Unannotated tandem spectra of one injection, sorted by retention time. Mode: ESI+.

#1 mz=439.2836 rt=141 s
70.063 21; 86.093 40; 98.058 11; 116.071 22; 117.071 4; 126.051 5;
130.088 5; 142.087 6; 165.098 5; 167.144 5; 177.136 5; 183.148 100;
184.153 5; 193.125 5; 197.171 5; 211.145 52; 212.146 9; 213.121 21;
214.126 5; 229.154 78; 230.150 14; 231.159 5; 237.022 5; 241.151 4;
252.092 4; 310.669 5; 312.098 5; 324.226 13; 326.208 60; 327.214 19;
328.212 11; 330.155 5; 343.656 5; 345.111 6; 361.148 7; 391.058 5

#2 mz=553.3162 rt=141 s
98.055 4; 125.070 4; 147.076 6; 166.081 4; 183.148 14; 184.108 11;
195.074 16; 211.144 38; 212.103 74; 213.107 7; 215.138 5; 229.154 100;
230.123 19; 231.121 6; 239.141 7; 244.147 6; 245.117 8; 267.135 7;
284.172 5; 308.164 5; 309.143 16; 310.146 5; 325.189 39; 326.191 5;
327.179 5; 343.198 19; 344.186 6; 352.156 4; 377.216 5; 405.218 5;
422.239 6; 423.230 4; 440.252 25; 441.257 8; 513.163 6; 536.311 6

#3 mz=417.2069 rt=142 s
70.062 10; 116.067 10; 120.081 11; 127.085 67; 128.086 7; 130.082 5;
147.107 5; 155.079 100; 156.082 12; 159.081 8; 181.094 5; 187.105 7;
196.068 5; 202.105 25; 203.128 6; 217.133 18; 219.007 5; 219.101 5;
229.155 11; 244.168 11; 245.125 8; 247.131 5; 252.142 5; 254.130 5;
258.098 5; 259.103 5; 262.097 5; 263.138 12; 274.165 7; 277.125 6;
289.007 7; 302.134 9; 304.165 5; 315.123 6; 366.152 6; 381.337 7

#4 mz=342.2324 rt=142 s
70.066 8; 86.092 10; 103.047 6; 113.001 12; 117.076 9; 120.081 7;
133.079 8; 136.997 7; 140.141 9; 141.063 16; 159.077 7; 172.158 10;
174.087 7; 181.120 6; 183.157 18; 188.057 9; 189.142 9; 197.114 6;
201.098 7; 211.090 7; 212.094 9; 222.169 9; 229.153 100; 239.087 8;
242.033 5; 243.065 7; 245.127 6; 254.079 9; 285.206 6; 287.124 7;
296.049 10; 298.170 6; 317.220 8; 340.120 6

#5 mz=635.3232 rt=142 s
102.053 7; 111.072 8; 116.071 7; 185.093 6; 191.076 10; 196.059 8;
212.107 7; 213.087 16; 217.120 65; 218.128 5; 222.017 6; 232.102 6;
244.131 13; 245.128 16; 246.136 6; 260.130 5; 267.115 12; 268.168 6;
274.109 6; 277.091 7; 279.134 6; 280.125 5; 294.177 7; 296.166 9;
299.117 6; 313.111 5; 314.171 100; 315.175 17; 316.172 16; 341.169 10;
352.204 6; 360.192 12; 381.250 5; 391.234 14; 419.228 12; 438.673 6

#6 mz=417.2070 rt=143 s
70.065 10; 72.082 2; 82.066 3; 103.052 3; 104.052 2; 116.072 12;
120.084 12; 126.063 3; 127.086 100; 128.090 8; 144.123 3; 146.065 3;
155.080 94; 156.084 13; 157.081 3; 167.111 2; 201.125 3; 217.132 15;
218.131 3; 220.084 2; 223.063 3; 229.149 6; 230.125 3; 245.128 7;
251.146 2; 256.142 3; 263.138 8; 274.152 4; 276.107 2; 282.161 2;
301.127 2; 302.153 11; 306.147 2; 322.109 2; 355.194 2; 360.186 3

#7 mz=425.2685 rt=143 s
70.065 4; 71.068 2; 86.092 8; 87.101 2; 98.059 2; 116.069 15;
137.184 3; 155.154 2; 167.154 3; 169.132 60; 170.136 6; 171.147 4;
183.148 74; 184.150 7; 185.147 2; 197.128 59; 198.129 9; 211.144 100;
212.145 9; 213.154 3; 215.138 17; 217.126 2; 229.147 3; 230.067 3;
241.157 4; 244.168 2; 277.815 2; 285.175 3; 298.203 3; 301.105 3;
310.209 4; 312.192 10; 328.224 2; 355.177 3; 367.072 2; 384.743 2

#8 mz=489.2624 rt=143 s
70.061 12; 86.093 5; 98.058 6; 116.070 12; 136.073 54; 137.085 3;
147.065 5; 183.149 76; 184.152 11; 201.120 3; 211.144 100; 212.146 3;
217.130 4; 226.114 5; 229.152 5; 233.128 98; 234.132 13; 235.139 4;
244.060 3; 245.130 7; 246.136 3; 247.047 3; 261.126 76; 262.126 11;
263.136 17; 276.128 3; 277.153 4; 279.132 49; 280.141 5; 327.203 3;
346.177 3; 360.725 3; 374.211 19; 376.186 15; 378.182 4; 392.214 3

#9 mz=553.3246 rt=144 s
70.061 3; 126.056 2; 167.080 9; 183.148 19; 184.106 10; 185.104 2;
195.077 9; 209.150 3; 211.146 23; 212.104 46; 213.114 8; 220.146 3;
229.154 100; 230.152 13; 239.139 5; 244.135 6; 245.114 6; 264.136 5;
267.130 7; 280.164 3; 292.130 3; 307.169 6; 308.163 12; 309.147 21;
325.188 30; 326.186 9; 343.198 15; 344.194 4; 377.212 3; 394.248 3;
422.249 3; 423.229 6; 440.248 23; 441.255 4; 536.315 3; 553.330 9

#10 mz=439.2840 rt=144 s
70.064 13; 86.095 3; 98.060 7; 120.081 3; 126.056 6; 129.123 4;
154.076 5; 155.154 3; 183.147 96; 184.149 11; 185.070 3; 195.123 4;
200.114 4; 211.144 100; 212.147 4; 213.135 3; 215.140 4; 220.112 3;
226.149 4; 228.106 3; 229.154 95; 230.160 5; 231.158 4; 235.122 4;
244.070 4; 244.157 4; 245.162 3; 255.169 5; 266.126 4; 307.196 3;
326.210 69; 327.215 14; 328.201 5; 337.153 3; 342.146 7; 351.666 3

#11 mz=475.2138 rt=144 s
70.050 7; 71.068 7; 120.081 8; 153.065 6; 154.044 6; 155.051 7;
159.036 6; 166.082 6; 171.078 32; 172.074 9; 183.149 12; 184.152 6;
185.088 6; 199.079 8; 201.066 6; 213.132 7; 219.080 20; 227.051 6;
229.156 100; 230.155 15; 234.116 7; 239.097 7; 240.054 6; 247.077 7;
279.143 7; 282.102 7; 287.049 8; 295.140 10; 296.148 7; 327.110 7;
330.167 8; 337.141 6; 341.214 6; 379.195 7; 441.186 7; 461.182 8

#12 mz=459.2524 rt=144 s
70.060 6; 98.062 8; 99.055 8; 126.051 7; 138.043 5; 153.136 8;
167.111 4; 169.130 25; 170.065 5; 183.146 6; 188.074 5; 195.114 4;
197.129 4; 198.135 4; 205.104 12; 225.086 5; 229.155 6; 230.104 4;
245.137 6; 247.107 4; 263.138 100; 264.147 12; 306.147 6; 310.142 4;
312.188 5; 316.148 5; 323.151 5; 329.114 4; 332.115 6; 334.151 5;
338.125 4; 348.184 8; 360.190 69; 361.190 16; 384.768 4; 403.175 4

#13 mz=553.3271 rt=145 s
70.062 4; 86.093 3; 167.081 6; 183.148 11; 184.109 8; 195.076 8;
211.144 14; 212.104 35; 213.103 5; 229.156 100; 230.158 9; 239.138 4;
264.132 3; 267.135 7; 307.179 3; 308.162 5; 309.147 17; 310.148 3;
325.188 16; 326.179 8; 343.199 12; 344.194 2; 422.237 2; 423.227 3;
440.249 19; 441.255 3; 536.311 2; 553.333 10

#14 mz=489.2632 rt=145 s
70.063 33; 86.095 18; 98.056 14; 116.069 37; 119.048 4; 120.077 5;
121.063 5; 126.057 5; 136.075 100; 137.083 4; 147.078 6; 154.068 4;
167.152 12; 183.148 74; 184.151 8; 194.119 3; 201.122 5; 211.146 83;
212.139 7; 217.129 8; 229.153 6; 233.129 98; 234.130 17; 235.133 3;
245.132 6; 261.126 73; 262.125 11; 263.142 24; 264.144 6; 279.132 60;
280.139 5; 326.194 5; 374.208 10; 376.187 17; 440.249 3; 489.264 6

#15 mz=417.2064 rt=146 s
70.062 27; 84.041 5; 85.031 8; 86.092 5; 100.948 6; 116.066 7;
120.077 12; 121.047 8; 127.085 63; 128.089 6; 155.082 100; 156.082 17;
157.085 6; 245.139 10; 263.143 16; 273.136 7; 274.165 9; 282.145 7;
283.142 7; 286.067 11; 287.005 5; 288.119 4; 297.158 6; 300.055 5;
316.154 5; 320.167 5; 342.263 5; 363.150 5; 366.169 5; 368.147 5;
370.156 5; 377.228 6; 391.244 5; 400.215 5; 406.176 5; 415.075 7

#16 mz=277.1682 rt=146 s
69.068 17; 70.063 42; 81.035 8; 86.093 100; 87.059 9; 97.078 11;
98.064 23; 110.022 8; 115.050 8; 116.092 9; 125.069 8; 126.070 9;
131.072 9; 139.086 16; 140.095 9; 150.059 16; 151.077 9; 167.082 88;
168.082 18; 178.056 9; 183.151 53; 184.114 33; 195.074 43; 208.100 9;
211.143 27; 212.106 76; 213.105 25; 220.144 41; 229.155 52; 230.166 9;
234.155 8; 239.141 24; 248.146 12; 263.133 24; 264.144 12; 268.133 9

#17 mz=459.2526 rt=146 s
70.063 12; 72.077 3; 126.056 3; 138.051 2; 146.065 2; 166.088 3;
167.119 3; 169.132 35; 195.110 5; 197.129 15; 203.119 2; 213.124 4;
229.154 3; 238.092 2; 251.131 3; 263.138 100; 264.141 16; 265.146 3;
294.166 3; 348.189 3; 360.193 91; 361.192 14; 362.194 6

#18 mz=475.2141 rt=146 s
153.057 8; 159.093 8; 171.073 55; 178.113 7; 180.075 10; 186.130 7;
197.128 9; 212.120 7; 214.092 6; 219.080 15; 225.067 8; 226.110 10;
229.153 100; 231.166 7; 247.067 11; 247.137 6; 263.145 12; 264.134 8;
267.136 8; 284.140 6; 286.121 10; 298.192 6; 306.136 10; 315.168 8;
321.149 7; 329.183 8; 331.178 8; 340.191 8; 346.071 8; 346.996 8;
351.152 11; 354.121 8; 378.161 6; 379.113 10; 381.138 6; 423.349 6

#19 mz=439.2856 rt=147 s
70.063 13; 86.093 12; 98.059 6; 116.067 3; 126.054 5; 183.149 39;
184.150 7; 195.112 4; 211.144 38; 212.149 3; 213.120 2; 229.154 100;
230.156 10; 308.193 3; 326.208 77; 327.210 18

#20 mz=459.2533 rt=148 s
70.063 10; 98.056 3; 169.132 27; 170.135 2; 195.116 5; 197.127 13;
198.126 3; 229.151 4; 263.137 100; 264.141 8; 348.187 4; 360.189 61;
361.194 14

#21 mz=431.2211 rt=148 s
70.060 12; 86.095 12; 102.053 13; 108.049 10; 116.065 26; 120.082 42;
124.088 14; 141.102 52; 143.114 13; 144.077 11; 151.076 13; 153.057 11;
159.091 15; 169.094 100; 170.103 20; 173.129 11; 188.065 11; 205.104 11;
213.170 10; 216.111 14; 217.139 43; 218.132 15; 224.092 10; 229.149 18;
234.116 11; 245.128 36; 246.116 11; 263.132 11; 264.144 11; 297.004 11;
315.055 16; 316.193 26; 321.674 12; 340.108 12; 361.209 12; 417.676 11

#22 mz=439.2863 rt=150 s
70.062 5; 86.094 10; 98.057 5; 116.069 2; 126.055 8; 183.148 44;
184.155 6; 195.113 4; 211.143 39; 212.146 3; 229.155 100; 230.157 12;
324.227 2; 326.209 78; 327.212 11

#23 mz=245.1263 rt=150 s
70.062 11; 93.068 4; 97.073 5; 98.056 12; 103.052 6; 105.069 3;
110.066 5; 114.034 3; 120.079 78; 121.084 5; 122.080 3; 126.080 5;
137.071 6; 148.067 3; 153.068 20; 154.073 100; 155.076 15; 157.100 2;
158.009 3; 159.068 3; 171.097 5; 172.108 37; 173.116 8; 174.036 4;
185.087 3; 189.133 4; 200.114 3; 217.134 14; 218.130 4; 228.098 3;
233.044 5; 243.125 4

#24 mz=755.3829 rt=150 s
70.064 2; 86.094 4; 167.081 7; 183.147 2; 184.108 10; 195.075 4;
203.069 6; 211.142 4; 212.103 58; 213.105 7; 226.122 4; 229.155 100;
230.155 12; 235.141 2; 264.134 2; 280.157 4; 308.157 3; 309.151 7;
316.151 9; 326.188 7; 343.199 5; 354.162 3; 355.161 4; 413.196 5;
422.226 3; 423.218 6; 439.293 3; 440.249 73; 441.252 23; 442.244 4;
482.226 5; 511.209 2; 527.243 6; 528.240 2; 529.231 2; 738.366 3

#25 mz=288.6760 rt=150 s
70.062 7; 81.041 7; 95.060 14; 98.062 7; 107.071 5; 109.059 6;
110.071 100; 111.074 14; 120.084 7; 121.040 7; 138.066 5; 154.068 5;
156.092 5; 159.068 5; 166.123 6; 169.135 6; 174.070 8; 176.052 6;
178.132 67; 179.131 7; 193.134 10; 194.127 8; 215.016 9; 223.155 54;
224.155 11; 243.125 4; 245.113 7; 251.154 23; 252.164 5; 253.064 6;
271.141 5

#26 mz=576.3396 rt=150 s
70.062 17; 110.071 24; 117.068 9; 120.081 9; 138.061 14; 178.132 49;
183.148 75; 184.148 11; 206.119 14; 211.142 100; 217.121 10; 223.152 81;
224.163 14; 229.153 16; 230.153 26; 239.096 9; 244.129 9; 248.139 10;
251.151 79; 252.151 23; 263.145 13; 272.128 11; 282.155 9; 301.086 15;
302.111 10; 303.132 9; 306.169 8; 317.126 10; 324.225 16; 326.201 66;
352.216 11; 393.177 9; 439.299 8; 461.283 14; 504.950 9; 576.338 16

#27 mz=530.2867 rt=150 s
70.062 8; 86.092 9; 120.082 18; 127.087 13; 130.059 10; 141.070 9;
153.065 9; 155.081 37; 159.084 9; 170.078 9; 173.029 9; 183.150 9;
211.151 10; 217.129 19; 229.154 100; 230.160 18; 246.129 10; 252.142 9;
254.048 9; 265.077 8; 266.116 10; 281.129 9; 284.142 8; 286.171 18;
292.124 10; 316.164 14; 322.177 8; 337.234 13; 360.264 8; 376.234 10;
379.671 8; 383.226 40; 394.202 9; 435.181 9; 477.141 9; 517.430 9

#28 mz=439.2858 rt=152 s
70.064 11; 86.095 8; 98.060 5; 116.070 8; 126.056 5; 167.124 2;
183.149 100; 184.150 7; 195.114 4; 211.144 74; 212.147 5; 213.132 3;
229.153 87; 230.156 8; 324.227 2; 326.207 64; 327.207 14; 439.288 3

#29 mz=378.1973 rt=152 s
70.062 35; 86.092 31; 87.053 20; 115.084 19; 125.071 31; 131.042 9;
139.080 13; 150.051 10; 157.062 41; 167.080 56; 168.087 12; 175.069 19;
183.146 9; 184.105 56; 195.075 10; 198.117 9; 201.128 25; 202.130 10;
203.065 50; 204.068 9; 212.104 56; 213.103 14; 217.134 11; 229.156 100;
230.156 11; 263.138 34; 267.136 13; 270.145 28; 293.259 10; 298.143 17;
300.122 11; 308.160 11; 309.142 14; 310.145 9; 316.146 25; 373.671 11

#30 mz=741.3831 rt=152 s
70.062 6; 126.056 5; 127.089 11; 133.067 4; 155.081 23; 183.150 33;
212.113 5; 213.095 7; 217.135 20; 229.153 10; 230.114 100; 231.119 7;
240.176 10; 245.133 12; 252.134 21; 253.147 4; 257.129 5; 268.170 13;
269.164 5; 285.183 9; 303.148 5; 337.225 51; 338.230 15; 358.218 6;
365.216 27; 366.232 8; 367.223 5; 371.218 6; 399.199 10; 440.244 8;
484.293 33; 485.291 15; 512.283 53; 513.290 13; 594.334 9; 741.390 39

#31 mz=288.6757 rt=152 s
70.061 14; 81.047 5; 84.040 6; 86.094 14; 95.055 6; 102.091 6;
103.053 7; 110.070 100; 111.074 9; 116.068 9; 125.113 6; 126.034 6;
139.990 5; 143.107 4; 149.100 5; 158.062 5; 160.103 5; 167.077 5;
167.152 5; 172.082 7; 178.011 5; 178.133 83; 183.141 5; 184.152 5;
202.103 5; 206.126 22; 223.155 67; 224.165 9; 233.147 6; 234.120 6;
239.126 6; 251.147 17; 252.157 10; 268.158 5; 274.193 6; 284.183 5

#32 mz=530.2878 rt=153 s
70.062 15; 120.082 16; 127.083 37; 130.066 5; 142.102 5; 155.081 41;
156.084 6; 173.091 7; 183.123 5; 184.152 4; 209.113 5; 213.142 5;
217.133 10; 218.134 8; 224.149 4; 229.153 100; 230.150 6; 231.162 7;
240.182 5; 245.131 11; 249.094 4; 284.129 14; 286.176 5; 302.160 10;
314.207 4; 319.950 4; 329.125 4; 337.250 5; 345.667 5; 383.226 25;
384.233 7; 394.202 4; 401.206 4; 476.668 5; 486.221 4; 530.295 4

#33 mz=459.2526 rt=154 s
70.064 6; 72.077 2; 98.058 5; 110.066 2; 126.054 8; 167.093 3;
168.117 4; 169.132 37; 195.107 5; 197.129 25; 204.001 2; 211.173 2;
213.119 5; 217.134 4; 225.076 4; 229.149 4; 233.117 2; 235.115 3;
245.129 5; 246.116 2; 251.139 9; 253.155 2; 260.146 2; 263.139 100;
264.143 9; 280.104 3; 318.213 4; 331.093 2; 358.144 2; 360.191 73;
361.189 15; 362.200 4; 364.217 14; 379.187 3; 379.683 3; 436.126 3

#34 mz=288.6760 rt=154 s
70.063 12; 81.047 4; 83.060 8; 86.095 4; 93.042 7; 95.058 8;
110.070 100; 111.071 6; 116.070 14; 137.071 4; 141.108 4; 149.108 3;
150.114 3; 151.097 4; 154.155 3; 155.090 3; 158.089 4; 166.057 4;
178.131 74; 179.140 7; 184.169 3; 201.080 4; 205.186 4; 206.130 6;
207.136 5; 217.049 4; 223.154 55; 224.159 6; 230.115 3; 234.119 7;
242.093 4; 251.156 22; 252.152 7; 254.140 4; 260.088 4; 271.162 3

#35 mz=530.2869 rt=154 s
70.056 4; 88.037 4; 115.084 5; 120.081 15; 127.087 23; 128.068 5;
153.104 4; 155.079 33; 165.065 4; 170.098 5; 183.147 4; 184.171 4;
188.100 4; 193.001 4; 211.144 4; 213.123 7; 217.137 13; 229.154 100;
230.160 11; 231.136 5; 244.100 4; 244.189 4; 245.126 18; 252.127 4;
263.146 4; 268.158 4; 283.109 4; 284.149 6; 286.177 23; 287.178 7;
302.147 7; 383.224 26; 384.228 12; 401.168 4; 424.674 4; 449.215 4

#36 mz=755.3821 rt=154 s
70.067 9; 128.104 9; 153.065 8; 157.065 10; 166.098 9; 184.109 7;
185.113 9; 195.065 9; 201.080 9; 208.100 7; 211.144 8; 212.100 51;
229.153 100; 230.157 15; 244.150 8; 258.108 7; 263.131 7; 309.146 18;
314.207 14; 324.235 7; 354.160 8; 362.147 8; 364.134 6; 395.279 7;
413.235 7; 439.290 27; 440.253 57; 441.250 10; 472.261 8; 484.288 7;
502.209 7; 527.246 8; 528.256 8; 611.278 8; 735.013 13; 738.362 8

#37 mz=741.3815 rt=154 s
133.056 13; 137.071 12; 155.081 33; 183.149 17; 211.139 25; 213.092 26;
226.120 15; 229.152 33; 230.112 100; 240.172 29; 242.162 12; 245.120 19;
251.151 14; 252.131 47; 257.146 14; 284.138 18; 289.169 12; 337.221 32;
344.193 13; 348.196 14; 358.211 21; 365.222 63; 366.225 20; 399.198 38;
439.284 12; 440.253 21; 484.294 54; 495.286 13; 497.260 16; 498.249 13;
512.283 53; 513.296 32; 532.237 13; 594.323 25; 659.421 14; 724.376 13

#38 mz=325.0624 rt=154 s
95.049 12; 98.055 13; 99.023 8; 120.041 32; 122.066 10; 126.034 7;
128.049 9; 130.081 10; 133.079 10; 135.079 10; 136.096 13; 144.038 13;
146.026 51; 146.096 7; 147.025 16; 148.036 8; 154.044 9; 172.043 58;
177.064 9; 178.028 9; 180.051 23; 184.104 8; 190.032 100; 191.031 20;
206.036 10; 211.146 9; 219.894 14; 223.078 9; 224.016 12; 231.138 8;
234.126 8; 250.155 12; 254.150 8; 260.140 10; 288.064 10; 323.196 9

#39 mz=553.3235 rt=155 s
70.061 7; 86.092 12; 100.092 4; 131.108 5; 147.084 4; 166.082 4;
183.119 4; 195.114 8; 197.141 5; 200.138 13; 201.137 6; 211.142 6;
212.142 8; 213.119 4; 220.093 4; 229.155 69; 230.146 5; 244.132 7;
245.109 4; 247.110 4; 263.146 4; 264.123 5; 267.136 3; 298.180 4;
308.079 4; 308.191 5; 316.142 5; 323.150 4; 324.217 4; 325.170 4;
326.205 100; 327.212 26; 343.202 5; 344.180 13; 422.248 4; 439.201 13

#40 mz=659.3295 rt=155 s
70.062 20; 121.082 7; 123.089 7; 141.104 18; 152.065 10; 155.082 15;
168.068 7; 169.098 32; 197.114 8; 199.106 32; 211.144 17; 217.129 11;
227.102 49; 229.117 25; 230.112 7; 245.121 28; 246.100 7; 247.123 8;
299.161 8; 316.174 23; 317.173 7; 326.170 19; 344.183 100; 345.192 10;
346.184 7; 376.201 8; 388.063 7; 413.210 8; 425.463 7; 439.282 10;
461.264 10; 484.746 12; 491.245 28; 537.692 7; 542.245 14; 659.334 24

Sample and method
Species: Pseudomonas aeruginosa
Mass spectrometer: microTOF LC
Preparation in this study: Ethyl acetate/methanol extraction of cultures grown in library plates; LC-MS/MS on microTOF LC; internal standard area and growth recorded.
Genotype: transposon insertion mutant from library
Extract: ethyl acetate/methanol
Strain: PA14
Dataset: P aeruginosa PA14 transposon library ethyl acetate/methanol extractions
